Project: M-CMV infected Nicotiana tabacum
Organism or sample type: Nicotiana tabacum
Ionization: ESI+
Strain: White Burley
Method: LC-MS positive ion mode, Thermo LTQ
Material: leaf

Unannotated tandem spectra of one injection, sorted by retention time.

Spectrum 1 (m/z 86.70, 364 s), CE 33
[86.12, 12]
[86.84, 100]

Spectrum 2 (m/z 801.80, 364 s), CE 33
[519.54, 8]
[521.43, 100]
[522.49, 21]
[523.48, 4]

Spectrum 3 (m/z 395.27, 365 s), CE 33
[152.97, 100]
[264.22, 4]
[264.92, 23]

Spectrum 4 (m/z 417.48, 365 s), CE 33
[227.06, 3]
[305.32, 100]
[306.23, 10]
[334.93, 4]
[370.79, 4]
[371.53, 4]
[387.58, 3]
[388.43, 3]
[389.47, 7]
[399.44, 4]
[403.64, 3]

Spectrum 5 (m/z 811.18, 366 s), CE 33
[416.58, 3]
[417.46, 100]

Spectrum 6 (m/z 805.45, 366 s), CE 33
[243.29, 30]
[443.41, 39]
[482.34, 28]
[519.45, 100]
[520.34, 48]
[521.50, 48]
[523.86, 30]
[524.83, 41]
[526.75, 35]
[538.45, 26]
[547.46, 82]
[548.68, 36]
[549.64, 53]
[552.35, 32]
[620.08, 27]
[721.03, 27]
[739.91, 85]
[759.27, 30]
[761.44, 28]
[786.07, 45]
[787.57, 26]
[789.06, 28]

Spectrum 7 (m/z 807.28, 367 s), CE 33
[313.27, 17]
[325.59, 15]
[427.73, 36]
[461.50, 38]
[497.47, 17]
[536.81, 68]
[544.96, 15]
[545.98, 100]
[549.57, 17]
[551.76, 76]
[647.87, 15]
[664.41, 59]
[690.92, 35]
[695.66, 34]
[743.84, 19]
[773.60, 84]
[774.51, 11]
[778.63, 29]
[788.89, 48]

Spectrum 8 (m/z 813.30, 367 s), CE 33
[417.40, 100]
[418.40, 21]

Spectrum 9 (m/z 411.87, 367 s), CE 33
[246.21, 42]
[255.23, 31]
[259.20, 20]
[274.39, 17]
[301.40, 16]
[319.62, 20]
[338.46, 12]
[343.82, 13]
[346.41, 12]
[357.81, 22]
[362.10, 23]
[371.33, 30]
[377.42, 18]
[381.29, 26]
[383.74, 12]
[390.10, 20]
[392.59, 10]
[394.98, 14]
[396.42, 100]
[397.24, 26]
[398.40, 62]
[410.08, 36]

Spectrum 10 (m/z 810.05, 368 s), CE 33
[262.00, 26]
[268.30, 19]
[392.56, 15]
[418.53, 9]
[477.51, 12]
[481.46, 12]
[483.58, 29]
[493.71, 26]
[497.72, 13]
[498.34, 32]
[500.39, 100]
[509.71, 11]
[529.52, 11]
[611.69, 10]
[628.68, 41]
[629.90, 11]
[682.49, 6]
[726.34, 15]
[740.43, 32]
[755.60, 7]
[762.79, 18]
[773.75, 60]

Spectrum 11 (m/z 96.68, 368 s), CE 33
[68.91, 1]
[96.83, 100]

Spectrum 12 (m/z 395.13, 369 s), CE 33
[151.99, 5]
[152.99, 100]
[264.00, 3]
[264.86, 28]
